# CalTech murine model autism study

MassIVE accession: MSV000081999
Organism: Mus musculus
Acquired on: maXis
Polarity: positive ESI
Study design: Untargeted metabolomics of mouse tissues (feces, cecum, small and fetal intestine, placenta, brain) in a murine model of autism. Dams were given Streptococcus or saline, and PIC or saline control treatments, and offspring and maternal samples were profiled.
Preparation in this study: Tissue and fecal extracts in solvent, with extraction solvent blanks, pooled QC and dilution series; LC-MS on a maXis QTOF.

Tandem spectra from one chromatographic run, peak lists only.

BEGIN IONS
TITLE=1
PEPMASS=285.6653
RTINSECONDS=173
224.121 100
242.133 77
215.121 76
200.115 69
274.156 69
251.139 62
272.155 62
244.197 58
164.065 55
256.110 43
265.114 43
245.136 41
231.083 40
242.835 40
135.944 38
215.183 37
283.166 37
81.016 36
END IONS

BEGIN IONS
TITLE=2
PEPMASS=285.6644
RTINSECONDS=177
224.125 100
272.156 86
263.148 51
233.128 42
274.153 38
242.134 37
254.150 24
251.139 21
215.118 19
283.158 19
225.128 16
260.140 16
173.971 16
206.114 16
79.022 15
269.109 15
272.060 15
226.123 14
END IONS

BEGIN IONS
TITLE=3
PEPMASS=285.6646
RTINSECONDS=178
224.128 100
272.158 67
215.119 52
233.134 39
254.142 25
263.150 22
206.114 21
239.175 18
251.138 18
224.104 17
269.103 17
260.127 16
190.092 14
241.014 14
281.146 14
227.079 14
282.124 14
184.064 13
END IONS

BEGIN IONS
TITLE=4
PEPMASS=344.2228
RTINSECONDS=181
344.226 100
205.008 18
327.198 15
162.973 14
298.127 13
121.101 12
149.134 11
190.158 11
224.129 10
240.231 9
96.041 9
124.075 9
285.136 9
242.948 8
95.083 8
163.140 8
83.085 8
88.019 8
END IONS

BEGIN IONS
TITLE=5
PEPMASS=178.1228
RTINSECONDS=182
101.003 100
178.124 63
158.020 9
154.975 8
147.000 8
119.044 7
102.005 7
138.996 7
156.030 7
119.011 7
148.009 6
102.978 6
117.054 5
139.982 5
176.061 5
135.066 5
89.941 4
END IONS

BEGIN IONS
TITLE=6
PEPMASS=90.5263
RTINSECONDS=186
88.022 100
87.005 22
78.002 17
87.071 10
END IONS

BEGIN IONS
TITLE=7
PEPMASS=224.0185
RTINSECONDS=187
224.019 100
166.986 19
167.992 17
205.092 8
182.006 8
200.988 6
148.023 6
181.010 5
179.997 5
162.038 4
180.980 3
212.069 3
202.099 3
177.983 3
168.989 3
220.018 3
79.019 3
177.094 3
END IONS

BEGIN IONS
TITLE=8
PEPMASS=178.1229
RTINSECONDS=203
101.002 100
178.120 89
147.005 24
152.969 15
119.052 14
149.062 13
110.073 11
121.066 11
100.074 10
81.016 9
128.022 9
149.010 7
135.130 7
END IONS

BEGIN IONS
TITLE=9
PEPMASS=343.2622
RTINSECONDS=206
343.261 100
325.259 19
233.149 14
215.178 14
283.235 13
147.113 12
281.227 12
109.099 11
175.145 10
174.140 9
77.006 9
120.083 7
247.053 7
307.257 7
221.153 7
282.912 7
135.098 7
292.042 7
END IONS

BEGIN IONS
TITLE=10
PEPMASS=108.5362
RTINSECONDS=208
96.009 100
107.014 80
86.008 77
END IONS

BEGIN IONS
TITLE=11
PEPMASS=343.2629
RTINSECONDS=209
343.265 100
305.145 17
207.142 16
93.069 15
187.148 15
283.244 15
149.126 13
247.228 13
95.089 12
135.120 12
289.157 12
163.149 11
167.038 11
274.087 11
312.970 11
324.174 11
175.150 10
119.083 10
END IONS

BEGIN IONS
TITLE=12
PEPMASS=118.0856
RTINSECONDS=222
118.085 100
116.998 19
118.123 14
118.016 10
118.059 8
END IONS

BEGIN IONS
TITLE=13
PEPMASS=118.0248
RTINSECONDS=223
116.005 100
108.021 50
109.019 38
99.003 32
END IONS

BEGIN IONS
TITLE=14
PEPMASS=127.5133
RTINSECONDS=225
116.006 100
125.012 43
117.005 16
123.992 12
117.934 9
106.008 7
106.034 5
END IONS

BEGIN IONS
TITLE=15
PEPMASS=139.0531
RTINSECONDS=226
79.021 100
125.013 36
139.054 25
116.006 13
115.994 10
86.003 8
116.970 7
98.975 6
84.044 6
99.947 5
119.032 3
END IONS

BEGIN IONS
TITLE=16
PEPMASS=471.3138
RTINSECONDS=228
79.022 100
184.075 38
357.280 19
80.950 19
358.285 18
173.131 16
468.330 14
415.284 13
432.261 12
431.254 11
179.051 10
149.139 10
239.174 10
469.118 10
151.097 9
388.147 9
454.288 9
313.121 9
END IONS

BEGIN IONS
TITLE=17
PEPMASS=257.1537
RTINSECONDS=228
225.129 100
246.149 85
234.138 71
149.131 32
174.079 32
84.963 28
160.093 23
126.062 22
198.111 22
204.114 22
139.010 21
147.055 21
235.134 19
146.059 19
228.095 19
180.092 18
190.952 18
253.112 18
END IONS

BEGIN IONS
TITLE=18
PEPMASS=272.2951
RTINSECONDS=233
272.292 100
154.979 14
214.915 12
239.069 10
232.133 8
152.067 8
225.959 8
85.100 7
125.001 7
198.047 7
211.127 7
250.037 7
218.868 6
248.972 6
84.083 6
170.943 6
190.950 6
210.957 6
END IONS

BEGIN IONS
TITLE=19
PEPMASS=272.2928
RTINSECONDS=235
272.294 100
152.941 13
170.958 13
79.057 9
193.030 8
86.106 8
258.096 8
225.137 7
139.033 7
97.062 7
240.090 7
247.223 6
255.231 6
172.948 6
177.018 6
190.959 6
172.993 4
248.971 4
END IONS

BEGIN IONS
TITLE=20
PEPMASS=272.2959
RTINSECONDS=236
272.294 100
140.925 11
226.140 10
87.045 9
158.193 9
111.045 8
151.007 8
188.965 8
206.977 8
136.973 8
234.183 8
260.172 8
257.261 7
154.987 7
212.935 7
212.950 6
253.001 6
149.134 5
END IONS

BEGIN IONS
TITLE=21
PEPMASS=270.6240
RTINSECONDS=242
248.971 100
150.936 92
229.008 92
172.983 90
79.022 88
154.935 88
127.064 85
151.034 70
201.042 70
219.969 67
213.113 65
226.008 65
226.152 65
118.923 62
172.957 62
174.875 60
254.144 58
244.737 55
END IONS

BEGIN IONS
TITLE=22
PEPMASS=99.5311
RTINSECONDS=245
96.010 100
87.004 98
88.021 65
95.007 32
90.943 20
END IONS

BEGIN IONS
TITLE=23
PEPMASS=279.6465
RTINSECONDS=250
184.073 100
112.991 64
118.925 53
95.085 51
244.035 50
239.115 43
271.149 37
240.098 31
185.077 30
200.134 29
181.962 27
246.026 27
180.963 26
210.088 26
213.928 26
81.068 25
149.136 25
154.927 25
END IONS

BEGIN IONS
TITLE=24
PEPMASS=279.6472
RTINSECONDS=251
167.040 100
104.110 95
149.025 67
228.972 53
192.954 51
184.067 49
198.971 49
157.118 45
158.040 45
278.146 43
131.004 42
133.084 42
151.096 41
162.947 36
181.030 36
231.835 36
258.982 36
179.057 34
END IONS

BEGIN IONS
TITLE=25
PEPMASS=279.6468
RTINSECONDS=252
133.068 100
86.101 95
228.979 91
184.077 77
240.100 75
193.054 68
155.044 61
240.970 61
104.098 49
95.079 47
152.128 40
220.100 40
224.151 40
165.162 39
209.162 39
210.978 39
111.081 37
122.094 35
END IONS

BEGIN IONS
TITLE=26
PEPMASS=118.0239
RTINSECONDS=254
115.999 100
118.026 74
100.076 63
99.047 55
END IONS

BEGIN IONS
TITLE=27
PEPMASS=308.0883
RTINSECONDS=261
285.072 100
248.966 41
277.155 32
274.092 29
136.047 22
236.061 17
172.990 15
173.046 15
101.005 15
77.022 14
240.098 14
180.998 13
191.069 13
237.975 13
134.107 13
286.092 13
111.049 12
260.116 12
END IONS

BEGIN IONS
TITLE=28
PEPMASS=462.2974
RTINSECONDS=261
462.295 100
290.284 29
443.364 11
308.297 10
340.279 7
281.071 7
307.159 6
277.980 6
167.074 6
353.009 6
409.251 6
410.750 6
203.036 6
109.098 6
188.922 6
142.029 5
223.982 5
370.931 5
END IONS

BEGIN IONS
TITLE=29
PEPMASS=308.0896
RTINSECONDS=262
285.073 100
303.082 38
240.095 34
124.997 24
267.064 19
136.932 17
232.999 17
130.049 16
184.076 14
277.125 14
210.944 13
295.914 13
185.079 12
240.065 12
241.090 12
214.144 12
231.097 12
286.113 11
END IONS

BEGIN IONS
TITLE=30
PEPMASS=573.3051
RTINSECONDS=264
313.274 100
184.072 50
570.355 35
555.289 35
571.357 19
104.107 17
155.014 11
314.282 10
322.260 7
257.250 7
335.068 7
537.291 7
261.037 6
393.240 6
498.134 6
425.278 5
128.155 5
383.008 5
END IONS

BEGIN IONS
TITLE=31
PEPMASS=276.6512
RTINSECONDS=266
184.072 100
180.959 75
269.988 71
109.102 56
97.105 52
200.192 48
267.831 48
162.950 47
158.044 45
255.160 44
130.999 43
216.977 41
229.038 41
240.100 41
244.964 37
228.968 36
160.926 34
167.036 33
END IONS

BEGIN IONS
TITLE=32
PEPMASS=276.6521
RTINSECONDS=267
255.999 100
104.108 86
188.962 74
228.977 63
246.957 57
81.071 54
214.939 49
162.933 43
167.043 43
229.989 43
259.310 43
202.159 42
273.792 42
216.972 40
268.146 40
175.029 38
257.269 38
259.048 38
END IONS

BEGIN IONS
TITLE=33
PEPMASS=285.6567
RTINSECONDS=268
184.071 100
124.999 75
104.107 72
136.931 59
216.983 59
277.155 58
258.044 49
192.959 45
166.919 38
228.984 38
225.219 35
201.146 33
231.983 33
169.045 32
277.122 32
166.022 30
242.986 30
269.985 30
END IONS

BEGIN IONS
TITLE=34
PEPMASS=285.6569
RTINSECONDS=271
172.951 100
112.988 69
260.985 67
184.074 65
277.138 65
265.134 59
190.962 50
85.101 48
261.143 48
261.888 46
154.940 44
198.964 44
209.191 44
185.075 43
181.025 41
268.303 39
261.011 35
217.990 30
END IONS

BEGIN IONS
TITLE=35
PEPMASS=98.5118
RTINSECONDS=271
87.003 100
95.007 33
86.003 25
93.953 25
97.010 21
96.007 18
END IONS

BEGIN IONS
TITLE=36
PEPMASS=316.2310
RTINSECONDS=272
316.228 100
212.242 17
256.005 13
270.222 11
299.206 9
75.989 9
83.086 9
162.948 9
298.311 9
238.922 8
137.137 8
299.277 8
161.052 7
224.145 7
240.101 7
185.013 7
240.983 7
255.968 7
END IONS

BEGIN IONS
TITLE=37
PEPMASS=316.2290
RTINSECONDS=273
316.227 100
294.145 29
212.237 24
314.176 17
216.979 14
306.871 14
83.083 12
212.056 12
226.945 11
314.285 11
180.049 11
168.959 10
296.125 10
149.954 10
252.960 10
82.072 9
279.082 9
312.032 9
END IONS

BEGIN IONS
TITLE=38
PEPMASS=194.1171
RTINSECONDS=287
194.119 100
135.042 29
107.049 9
179.105 8
153.956 7
170.999 6
116.965 5
172.978 5
149.986 5
152.893 5
148.025 4
END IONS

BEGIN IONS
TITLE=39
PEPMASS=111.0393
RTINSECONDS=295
87.006 100
96.010 46
78.001 25
108.011 21
99.012 21
99.034 11
99.952 11
106.014 10
84.057 10
97.027 9
90.945 5
END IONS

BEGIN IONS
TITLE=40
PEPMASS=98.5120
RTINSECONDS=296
87.004 100
96.009 60
88.027 37
95.011 28
END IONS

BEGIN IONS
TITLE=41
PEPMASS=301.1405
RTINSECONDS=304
301.144 100
297.064 13
230.882 12
83.086 12
212.249 11
263.141 10
255.244 10
90.979 9
299.203 9
299.100 9
299.155 9
188.926 8
283.188 8
161.130 8
181.062 8
230.927 8
176.954 7
256.002 7
END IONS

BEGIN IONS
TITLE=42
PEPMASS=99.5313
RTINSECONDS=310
87.003 100
89.938 12
98.020 10
96.006 10
95.939 9
96.114 8
86.003 6
END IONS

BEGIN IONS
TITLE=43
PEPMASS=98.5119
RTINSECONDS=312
87.004 100
96.010 78
82.997 26
88.023 25
95.010 20
END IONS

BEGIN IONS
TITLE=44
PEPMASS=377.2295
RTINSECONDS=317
377.228 100
301.142 12
171.135 4
339.071 3
221.118 3
222.967 3
180.996 3
249.109 3
269.900 3
341.309 3
158.965 2
316.878 2
324.924 2
375.260 2
258.963 2
335.190 2
346.027 2
374.885 2
END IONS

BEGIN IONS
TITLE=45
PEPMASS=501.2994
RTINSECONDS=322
461.262 100
341.307 13
443.254 11
194.999 9
462.270 8
381.295 7
154.947 7
308.940 6
165.095 6
341.277 6
145.994 6
461.207 6
342.309 5
499.317 5
172.090 5
405.134 5
157.985 5
270.926 5
END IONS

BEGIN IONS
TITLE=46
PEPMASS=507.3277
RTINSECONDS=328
507.330 100
505.305 12
461.266 6
341.309 6
342.312 4
250.989 3
377.228 3
310.106 3
460.187 3
462.281 3
504.342 3
162.995 3
465.168 3
467.735 3
137.131 3
306.129 3
330.978 3
408.013 3
END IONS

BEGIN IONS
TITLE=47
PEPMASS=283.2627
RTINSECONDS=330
228.982 100
172.948 62
184.073 54
136.929 52
265.256 47
267.772 43
272.163 43
240.020 38
240.999 38
79.022 37
154.943 35
241.971 35
275.141 35
88.028 34
180.964 34
190.964 34
142.999 33
272.894 33
END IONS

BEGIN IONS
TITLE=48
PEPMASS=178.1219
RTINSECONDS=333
178.120 100
101.001 45
119.046 21
150.953 13
134.954 11
158.037 9
91.055 7
149.011 6
159.007 6
116.985 4
END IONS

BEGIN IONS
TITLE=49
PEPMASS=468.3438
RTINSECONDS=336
468.348 100
466.334 37
425.301 31
450.326 22
98.986 22
426.253 21
417.684 17
289.044 16
379.691 16
327.331 15
132.017 15
333.152 13
180.977 13
199.080 13
361.415 13
244.831 12
328.129 12
432.864 12
END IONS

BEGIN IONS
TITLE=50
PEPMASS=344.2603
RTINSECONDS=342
344.261 100
240.276 19
79.022 18
237.135 10
320.677 9
342.159 8
111.109 7
164.986 7
259.985 7
255.222 6
304.168 6
313.966 6
87.018 6
321.963 6
211.205 6
230.861 6
255.025 6
264.937 6
END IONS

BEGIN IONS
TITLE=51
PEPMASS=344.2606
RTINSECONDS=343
344.263 100
240.269 30
163.084 19
303.688 19
291.271 16
199.053 14
244.059 14
328.985 14
76.025 14
207.103 14
268.079 13
163.059 12
190.960 12
120.008 12
105.001 11
205.014 11
248.245 10
123.114 10
END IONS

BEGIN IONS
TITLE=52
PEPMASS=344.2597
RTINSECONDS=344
344.260 100
218.147 14
247.990 12
187.932 11
240.262 11
95.013 10
300.061 10
329.234 10
84.056 9
249.042 9
203.117 9
239.945 9
244.932 9
221.194 8
328.268 8
87.024 8
292.105 8
242.909 7
END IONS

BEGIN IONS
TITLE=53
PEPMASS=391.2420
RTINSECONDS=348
391.243 100
155.013 44
184.071 20
239.250 20
343.202 16
346.695 15
98.983 14
202.955 13
274.104 13
299.122 13
281.022 13
389.238 13
239.080 12
331.104 12
374.989 12
162.979 12
314.190 12
368.697 12
END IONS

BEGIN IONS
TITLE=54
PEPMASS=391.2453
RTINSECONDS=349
391.241 100
193.025 16
320.067 13
339.875 12
178.052 11
141.001 11
160.042 11
184.072 11
171.015 10
272.991 10
346.020 10
290.879 10
84.024 9
149.094 9
291.921 9
355.230 9
263.041 9
371.261 9
END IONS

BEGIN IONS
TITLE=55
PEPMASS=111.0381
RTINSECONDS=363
87.005 100
96.009 58
88.024 37
99.015 36
86.982 19
97.008 17
77.997 12
108.020 12
97.027 11
105.016 6
98.021 6
90.948 5
END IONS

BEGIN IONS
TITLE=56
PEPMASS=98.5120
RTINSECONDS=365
96.010 100
87.005 85
77.998 67
94.997 30
91.943 26
END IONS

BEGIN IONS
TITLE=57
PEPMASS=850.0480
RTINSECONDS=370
808.003 100
850.045 35
711.220 16
754.286 13
175.985 12
684.646 12
203.042 11
401.205 11
413.221 11
809.005 11
585.949 10
656.000 10
177.160 10
327.049 10
511.213 10
676.980 10
215.003 9
447.247 9
END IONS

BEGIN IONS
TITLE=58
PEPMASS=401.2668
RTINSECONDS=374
401.271 100
399.308 59
243.117 7
399.762 7
389.255 6
398.774 6
304.155 6
301.888 6
358.686 6
362.776 6
91.051 5
388.758 5
339.227 5
387.770 5
198.976 5
191.984 5
259.137 5
331.152 5
END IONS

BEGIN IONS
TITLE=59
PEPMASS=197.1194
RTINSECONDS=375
149.012 100
167.021 65
197.117 54
131.001 36
95.082 23
97.103 14
81.071 13
157.087 12
94.072 10
105.071 10
123.115 10
79.050 9
133.097 9
168.034 9
183.193 9
140.055 8
194.163 8
86.975 7
END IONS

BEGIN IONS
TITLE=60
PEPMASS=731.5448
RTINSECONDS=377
377.266 100
184.073 30
378.268 19
374.260 6
551.896 4
552.406 3
551.387 3
337.202 3
374.755 2
185.077 2
319.195 1
264.239 1
337.271 1
379.274 1
290.076 1
728.549 1
650.007 1
END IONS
